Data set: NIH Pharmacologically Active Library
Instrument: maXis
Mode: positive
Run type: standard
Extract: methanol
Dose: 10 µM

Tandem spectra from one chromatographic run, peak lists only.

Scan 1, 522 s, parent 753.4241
94.064/494
685.429/999
686.429/310
687.448/184
695.350/291
696.342/185
709.377/740
710.380/532
711.367/762
712.381/367

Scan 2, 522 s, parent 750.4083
331.144/94
685.432/566
686.431/93
693.349/147
694.346/131
695.347/94
709.381/999
710.385/469
711.378/338
712.383/94

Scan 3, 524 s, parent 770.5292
108.079/999
109.074/325
219.161/130
219.180/80
408.259/80
441.774/89
551.329/119
607.371/126
685.429/221
686.445/110

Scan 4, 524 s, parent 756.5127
94.064/999
155.103/146
424.279/237
424.788/146
551.328/164
685.436/385
686.435/518
712.380/273
713.367/268
735.439/159

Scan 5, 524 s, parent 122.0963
78.897/514
86.931/262
93.997/340
106.063/999
107.068/902
108.024/145
108.072/524
122.099/689

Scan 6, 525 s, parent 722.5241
383.127/41
439.203/53
495.263/112
551.323/89
552.325/21
607.382/47
663.451/25
685.434/999
686.439/261
720.491/30

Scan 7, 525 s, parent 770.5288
108.080/999
109.074/474
362.945/164
444.300/178
473.084/285
495.266/162
522.290/164
685.437/307
686.442/183
710.379/170

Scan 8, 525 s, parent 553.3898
205.229/376
270.235/356
310.191/445
313.166/581
441.215/547
497.275/568
498.270/534
550.617/397
551.349/972
553.387/999

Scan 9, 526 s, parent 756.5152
94.063/619
149.045/188
434.940/203
505.805/210
685.440/394
686.434/269
711.394/273
712.377/999
713.373/476
754.480/328

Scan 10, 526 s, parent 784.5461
122.095/999
123.096/127
124.086/143
495.262/110
551.322/67
607.394/72
608.389/86
663.458/67
781.180/100
782.190/112

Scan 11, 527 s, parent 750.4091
387.211/77
653.314/102
655.328/84
693.350/259
694.351/92
695.349/123
709.376/999
710.383/460
711.376/528
712.390/181

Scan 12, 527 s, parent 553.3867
313.183/167
418.294/111
441.215/353
443.216/102
497.277/999
498.277/626
499.287/225
550.627/143
551.354/252
551.633/107

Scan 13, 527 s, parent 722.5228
383.140/78
439.193/158
495.269/107
496.261/70
551.331/76
607.389/114
685.436/999
686.437/181
703.434/89
720.481/64

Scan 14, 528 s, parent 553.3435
258.785/83
313.187/96
322.135/80
441.216/247
497.276/999
498.275/532
499.283/78
550.618/95
551.354/286
551.430/111

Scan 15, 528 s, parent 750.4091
387.210/112
653.317/79
693.348/213
694.350/204
695.348/123
696.341/75
709.379/999
710.384/557
711.373/331
712.378/222

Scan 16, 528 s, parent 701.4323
196.920/185
380.721/188
511.268/220
623.304/178
645.365/522
646.362/312
698.482/232
699.491/197
699.510/178
701.434/999

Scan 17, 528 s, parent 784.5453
101.059/152
108.078/156
122.094/999
123.094/331
495.259/296
607.391/166
664.496/212
781.173/247
781.213/425
782.180/425

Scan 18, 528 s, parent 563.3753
231.933/166
247.882/188
262.181/119
331.209/127
368.349/119
395.211/143
435.396/151
561.361/188
561.398/222
563.373/999

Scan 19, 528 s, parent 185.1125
93.860/500
115.031/490
115.055/470
116.049/759
143.063/460
155.058/999
156.071/519
169.069/789
170.069/440
173.079/480

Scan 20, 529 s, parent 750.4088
387.211/103
653.313/100
693.350/425
694.349/260
695.340/157
696.344/82
709.379/999
710.387/532
711.377/520
712.376/292

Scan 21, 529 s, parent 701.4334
85.098/98
181.072/102
186.167/110
229.002/106
618.464/102
641.590/132
645.363/301
646.366/102
682.458/114
701.427/999

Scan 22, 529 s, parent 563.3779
124.085/127
137.134/170
149.072/125
324.214/135
538.669/142
555.663/127
561.316/125
561.390/267
561.441/186
563.373/999

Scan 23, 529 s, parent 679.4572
399.131/231
439.196/216
495.266/377
511.256/308
512.268/377
551.329/208
552.313/228
567.331/225
568.332/210
679.458/999

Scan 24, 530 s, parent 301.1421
91.050/468
118.065/340
135.924/326
150.090/340
160.110/397
185.121/326
196.114/397
197.121/340
212.235/999
288.172/361

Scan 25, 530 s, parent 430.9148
109.123/274
123.118/230
134.095/239
267.213/243
283.159/248
412.361/333
428.386/999
428.431/239
429.308/643
429.405/257

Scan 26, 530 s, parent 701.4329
226.953/161
253.999/80
645.346/109
645.373/112
646.361/171
653.035/82
653.080/83
699.456/86
699.467/95
701.430/999

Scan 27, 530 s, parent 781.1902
122.094/319
149.038/120
223.056/129
225.045/108
284.041/103
299.066/214
355.075/128
357.075/240
779.523/135
781.184/999

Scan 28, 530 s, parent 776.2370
223.060/411
225.041/462
267.000/486
281.049/546
285.009/394
299.058/474
355.070/999
356.068/411
357.062/355
358.066/376

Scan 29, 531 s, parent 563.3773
123.043/119
158.963/190
171.100/139
174.964/129
221.229/126
270.267/126
524.347/131
560.384/143
561.372/210
563.377/999

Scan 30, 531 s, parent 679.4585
343.068/224
399.138/271
439.207/205
455.192/186
456.198/184
511.256/285
512.253/177
624.392/203
677.475/335
679.461/999

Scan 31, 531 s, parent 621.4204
151.111/129
173.000/157
242.968/134
278.832/126
283.263/124
311.293/144
448.320/129
577.393/134
619.416/373
621.421/999

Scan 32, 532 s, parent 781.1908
122.095/311
123.093/93
149.045/167
266.997/105
268.002/93
299.062/141
355.066/103
357.066/136
371.095/117
781.188/999

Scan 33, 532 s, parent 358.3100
138.890/70
230.150/89
245.172/74
275.284/71
293.092/77
328.260/164
342.276/461
343.278/131
344.288/87
358.309/999

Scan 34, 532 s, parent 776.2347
207.034/420
223.060/908
225.042/376
266.997/467
281.048/470
285.009/555
341.013/549
355.065/999
356.064/673
357.067/320

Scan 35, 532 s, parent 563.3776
109.098/120
129.962/123
129.985/118
149.130/128
308.249/118
371.285/123
512.434/138
561.358/173
561.392/350
563.374/999

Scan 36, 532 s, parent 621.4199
151.140/148
175.141/151
234.151/151
344.093/145
449.387/139
533.319/145
562.865/154
619.409/252
619.886/154
621.417/999

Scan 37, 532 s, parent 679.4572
123.101/143
165.103/141
343.066/141
399.122/234
495.269/154
496.281/143
551.326/209
567.315/269
607.381/154
679.464/999

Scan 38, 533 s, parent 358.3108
131.079/79
174.092/94
216.145/81
230.154/315
302.247/137
328.265/186
341.116/79
342.277/795
343.285/257
358.306/999

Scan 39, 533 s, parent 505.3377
132.982/193
156.982/189
168.997/193
233.223/383
251.148/222
278.945/201
466.298/230
502.385/205
503.424/201
505.335/999

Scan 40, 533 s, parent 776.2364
223.064/468
225.036/335
299.056/584
300.202/308
341.016/313
355.066/999
356.064/383
357.050/404
359.036/436
439.207/425

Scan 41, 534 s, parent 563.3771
133.102/84
146.071/105
214.073/102
226.957/112
240.856/100
350.748/98
394.283/82
561.377/215
561.391/112
563.374/999

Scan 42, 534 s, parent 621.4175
136.073/102
147.074/101
282.952/99
309.207/91
309.288/88
340.362/89
371.903/101
618.449/102
619.410/244
621.415/999

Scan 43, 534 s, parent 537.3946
127.032/408
129.983/708
156.069/416
164.066/416
252.870/425
273.266/408
332.800/408
426.274/433
535.308/624
537.397/999

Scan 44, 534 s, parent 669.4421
115.072/197
124.085/167
159.977/186
219.132/163
311.293/167
403.340/175
481.371/167
558.391/178
652.409/167
669.438/999

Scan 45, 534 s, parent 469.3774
109.100/666
157.102/793
265.955/730
288.266/587
296.201/714
329.327/587
396.308/714
417.342/650
467.305/682
467.353/999

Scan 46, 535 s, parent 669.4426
158.960/163
175.038/154
283.253/157
389.290/146
440.746/137
666.388/140
666.783/137
667.439/169
667.579/149
669.434/999

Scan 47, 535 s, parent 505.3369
129.984/234
149.130/242
184.887/342
253.888/242
285.956/264
351.830/294
404.084/268
465.328/307
503.309/380
505.330/999

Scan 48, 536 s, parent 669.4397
129.983/172
158.966/255
159.102/204
164.150/188
265.976/176
271.152/176
537.331/192
665.371/204
666.434/180
669.436/999

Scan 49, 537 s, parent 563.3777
122.094/311
158.960/187
184.893/210
267.265/198
322.232/198
479.369/218
524.380/194
561.358/276
561.394/529
563.374/999

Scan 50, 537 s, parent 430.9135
107.070/525
129.987/546
150.095/505
157.107/556
158.964/824
201.177/494
304.768/546
343.198/587
357.189/515
429.316/999

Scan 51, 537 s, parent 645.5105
189.162/49
362.186/64
395.757/57
479.271/83
535.334/103
605.356/50
607.893/54
608.419/999
609.422/185
643.452/57

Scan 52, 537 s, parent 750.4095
521.232/70
653.314/57
693.347/234
694.349/146
695.350/114
696.351/78
709.379/999
710.382/578
711.375/578
712.381/210

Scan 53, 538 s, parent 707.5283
122.095/999
123.095/124
418.252/156
419.256/109
474.309/156
530.372/172
532.368/95
586.438/103
587.429/97
669.442/141

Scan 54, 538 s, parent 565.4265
158.961/311
226.948/472
262.242/82
349.285/81
454.363/96
521.399/92
522.818/90
556.874/82
562.351/92
563.376/999

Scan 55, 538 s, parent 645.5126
242.959/52
423.210/58
474.304/70
479.270/94
480.270/54
535.331/113
536.338/50
591.369/77
608.417/999
609.418/187

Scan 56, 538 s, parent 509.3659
99.000/611
133.108/659
138.140/514
244.157/466
249.181/572
316.796/485
421.210/485
467.324/524
507.243/495
507.327/999

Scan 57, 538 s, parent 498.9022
99.026/385
158.964/999
213.152/385
226.941/760
226.967/403
229.116/412
241.202/385
480.483/486
496.324/660
496.364/385

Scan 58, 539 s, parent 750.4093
166.134/48
653.307/67
693.345/209
694.348/138
695.349/133
709.377/999
710.384/445
711.378/608
712.376/256
713.375/62

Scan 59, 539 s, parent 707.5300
106.060/96
107.070/82
122.095/999
123.099/283
124.085/95
474.313/172
475.308/129
530.373/233
586.435/118
669.440/306

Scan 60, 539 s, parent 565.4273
137.054/150
158.964/446
184.882/158
226.946/201
237.182/144
465.327/150
524.384/180
525.419/166
563.374/999
563.846/161

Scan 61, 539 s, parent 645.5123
306.124/41
423.192/54
480.282/48
530.366/58
535.333/167
591.390/81
592.377/45
608.306/46
608.420/999
609.413/166

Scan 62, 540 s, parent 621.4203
191.145/165
269.097/189
315.052/170
333.065/222
335.063/168
475.310/172
522.230/213
619.063/163
619.392/198
621.423/999

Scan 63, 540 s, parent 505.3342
168.000/207
173.121/194
257.902/264
258.222/216
465.421/216
467.377/216
502.404/422
502.516/198
503.320/299
505.331/999

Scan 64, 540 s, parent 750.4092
387.208/33
693.348/204
694.347/92
695.352/102
696.348/36
709.381/999
710.380/451
711.374/468
712.378/217
713.379/45

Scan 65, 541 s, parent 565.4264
122.096/228
123.102/176
158.963/267
177.124/243
217.156/173
226.954/735
390.312/155
410.499/161
563.375/999
565.424/814

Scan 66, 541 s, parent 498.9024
158.963/999
182.096/212
191.145/254
211.012/217
226.954/349
227.191/221
319.198/240
480.371/217
496.329/231
497.320/420

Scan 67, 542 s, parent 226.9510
156.076/999
166.053/571
170.109/504
171.103/885
185.108/438
197.103/885
198.108/466
209.107/400
210.112/476
212.149/466

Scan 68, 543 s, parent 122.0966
47.974/279
77.926/238
92.952/75
93.055/550
105.897/272
106.063/557
107.071/999
108.078/347
120.079/258
122.093/958

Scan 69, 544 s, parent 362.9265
68.892/666
107.085/738
194.189/753
212.109/811
223.119/753
226.965/796
259.125/681
284.298/999
343.177/681
343.266/941

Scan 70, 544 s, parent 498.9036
110.103/494
140.150/494
158.959/999
209.136/606
226.956/830
258.225/606
357.328/516
413.185/550
457.273/505
495.402/505

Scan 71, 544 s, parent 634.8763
106.049/290
158.962/999
159.969/313
197.966/479
226.950/470
308.969/272
419.238/262
451.321/239
504.915/230
632.420/249

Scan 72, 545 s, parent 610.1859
149.042/532
221.080/629
239.090/800
285.004/920
299.059/537
344.971/509
355.071/999
356.065/509
418.990/518
608.418/897

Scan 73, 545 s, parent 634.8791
129.985/148
158.956/240
175.149/160
226.953/999
289.281/163
322.082/157
345.205/181
435.260/141
592.455/148
632.457/274

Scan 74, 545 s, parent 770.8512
117.060/196
122.097/286
129.985/224
158.964/391
179.789/178
182.183/199
226.951/999
363.925/182
430.918/199
567.426/199

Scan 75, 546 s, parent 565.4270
107.085/141
122.089/162
158.965/382
226.950/265
227.951/146
251.846/144
521.383/198
525.420/165
563.378/552
565.425/999

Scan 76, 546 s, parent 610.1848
149.046/803
239.095/899
266.999/557
281.053/572
285.008/999
299.061/783
355.068/854
356.071/567
400.983/587
608.419/748

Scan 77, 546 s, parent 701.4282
158.960/328
188.078/192
226.950/999
228.148/206
645.342/251
646.373/240
647.893/192
681.653/184
699.460/184
701.428/866

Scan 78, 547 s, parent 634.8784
158.962/999
226.952/562
249.109/445
311.283/613
316.088/411
410.161/411
474.896/462
561.350/462
592.441/395
593.452/395

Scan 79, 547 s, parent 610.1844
149.043/465
221.089/516
239.094/753
267.004/999
268.993/442
281.051/757
285.008/566
299.058/584
355.068/611
400.986/493

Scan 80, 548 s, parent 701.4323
90.984/235
158.963/326
219.176/260
226.948/586
244.140/311
501.246/260
565.427/403
590.328/270
619.416/245
701.435/999

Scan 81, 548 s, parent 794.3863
155.061/250
158.964/235
225.229/250
226.953/290
302.219/240
306.891/240
561.256/235
711.346/230
790.772/295
794.380/999

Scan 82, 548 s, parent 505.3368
107.966/306
184.881/340
252.877/320
358.273/326
388.133/420
465.322/293
502.365/473
503.387/306
503.423/313
505.329/999

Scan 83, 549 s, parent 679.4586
327.090/598
383.137/714
439.210/632
440.214/550
495.262/999
512.255/503
551.330/666
607.389/700
663.460/449
679.456/788

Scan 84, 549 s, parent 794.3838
123.087/386
138.154/373
184.884/285
207.872/285
249.168/303
405.225/329
481.314/291
512.673/341
660.620/335
794.378/999

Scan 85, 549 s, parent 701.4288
91.976/467
158.967/495
162.124/495
187.072/598
266.144/467
387.313/476
671.396/495
699.000/644
699.493/840
701.434/999

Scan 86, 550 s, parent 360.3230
125.092/826
167.031/672
174.005/692
182.094/653
195.145/903
198.126/941
211.860/999
230.882/749
232.203/864
336.657/845

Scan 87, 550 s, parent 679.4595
151.814/478
383.139/669
439.198/912
495.266/539
552.321/443
607.388/539
663.442/504
677.403/539
677.489/487
679.455/999

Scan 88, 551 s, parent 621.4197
279.201/134
360.991/155
408.851/158
475.394/148
511.840/172
564.750/162
579.456/141
611.776/141
619.401/193
621.421/999

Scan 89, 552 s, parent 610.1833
151.042/458
221.077/999
239.095/639
263.168/466
267.001/548
299.057/398
355.067/443
400.968/466
400.995/548
420.006/443

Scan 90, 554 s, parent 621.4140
227.174/350
245.079/299
326.289/328
357.339/248
380.873/328
468.958/387
488.704/248
564.679/401
602.017/401
621.418/999

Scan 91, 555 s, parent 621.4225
107.962/382
200.207/426
328.951/452
361.229/356
374.779/365
397.164/365
527.721/348
619.088/443
619.494/374
621.419/999

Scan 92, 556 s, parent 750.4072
122.052/233
147.110/405
158.961/224
223.151/241
521.209/224
693.347/487
709.378/999
710.386/465
711.384/797
712.371/344

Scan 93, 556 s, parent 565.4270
149.133/567
153.074/528
260.141/451
342.856/442
381.463/490
383.842/528
405.766/490
453.989/461
454.358/500
563.365/999

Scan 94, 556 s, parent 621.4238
227.207/605
258.856/577
492.977/619
506.248/591
520.299/591
525.300/577
535.444/647
563.218/577
570.330/605
621.432/999

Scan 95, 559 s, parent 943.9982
158.936/771
234.959/789
243.002/894
249.168/771
250.912/999
253.067/754
268.885/877
328.879/877
461.818/789
636.252/789

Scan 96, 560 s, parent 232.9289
112.117/333
134.945/359
140.915/999
151.047/287
158.927/888
164.068/300
168.920/287
192.087/327
207.166/307
220.871/353

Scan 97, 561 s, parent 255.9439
116.932/455
137.892/360
140.913/999
143.962/463
158.927/521
167.078/375
174.904/397
176.939/382
196.939/455
197.795/419

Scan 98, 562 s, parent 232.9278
125.986/434
128.943/377
131.933/459
152.973/352
158.927/999
160.894/319
163.134/410
174.901/328
186.920/328
228.171/401

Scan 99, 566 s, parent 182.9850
97.967/999
101.927/329
113.959/278
114.935/285
119.954/303
132.899/272
136.935/297
156.975/278
159.969/373
160.904/272

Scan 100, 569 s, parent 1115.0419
130.970/72
134.942/79
178.021/72
192.013/77
194.033/999
195.032/119
196.032/559
502.338/76
953.965/69
962.628/79

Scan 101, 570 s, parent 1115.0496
139.012/137
151.015/119
176.023/109
178.021/100
194.033/999
195.037/326
196.034/396
197.030/114
370.212/102
816.990/128

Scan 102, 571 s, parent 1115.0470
106.870/107
113.871/107
137.040/96
174.017/117
192.021/105
194.012/235
194.033/999
194.995/91
196.030/476
794.997/103

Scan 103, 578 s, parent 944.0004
414.456/237
588.976/328
609.714/229
631.856/229
657.875/213
691.011/246
703.193/237
752.819/237
797.080/246
943.999/999

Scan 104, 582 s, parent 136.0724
50.722/107
107.070/451
120.076/999

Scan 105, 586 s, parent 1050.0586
122.975/553
128.068/404
128.977/425
129.052/999
143.007/404
265.956/478
854.731/404
873.072/404
995.543/425
1030.307/489

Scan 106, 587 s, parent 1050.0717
129.051/999
148.980/309
314.868/420
337.098/333
510.863/325
551.270/317
565.966/270
652.983/278
798.582/484
855.796/270

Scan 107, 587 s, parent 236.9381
98.935/505
134.970/494
155.919/601
161.901/419
168.920/741
177.917/462
185.924/999
188.931/398
196.931/419
198.928/505

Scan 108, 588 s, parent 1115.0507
148.992/160
150.993/156
194.031/999
194.087/156
195.985/164
196.029/304
221.995/152
770.839/288
796.193/156
922.023/185

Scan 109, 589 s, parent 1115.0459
190.059/127
194.034/999
196.032/602
197.040/125
537.021/119
547.724/119
638.870/145
792.104/116
874.865/119
921.998/220

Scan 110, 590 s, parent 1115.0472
146.997/145
148.997/135
179.026/111
179.967/182
192.015/185
193.090/151
194.034/999
196.030/434
215.093/114
878.225/128

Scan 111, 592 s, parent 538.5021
150.966/999
266.845/533
291.163/488
302.752/566
368.453/655
371.860/500
377.466/666
404.480/488
432.775/633
442.259/488

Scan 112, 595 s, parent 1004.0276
428.780/407
560.774/300
573.782/318
679.658/469
728.305/336
763.424/230
838.584/239
926.883/265
942.173/310
944.003/999

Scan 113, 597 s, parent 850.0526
63.079/388
226.997/319
488.876/319
489.792/336
537.395/301
580.659/525
605.084/327
723.387/344
733.573/344
807.994/999

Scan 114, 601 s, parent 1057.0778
59.064/349
115.900/317
133.033/293
133.978/317
136.075/373
177.096/333
347.184/293
540.494/325
943.993/999
971.591/389
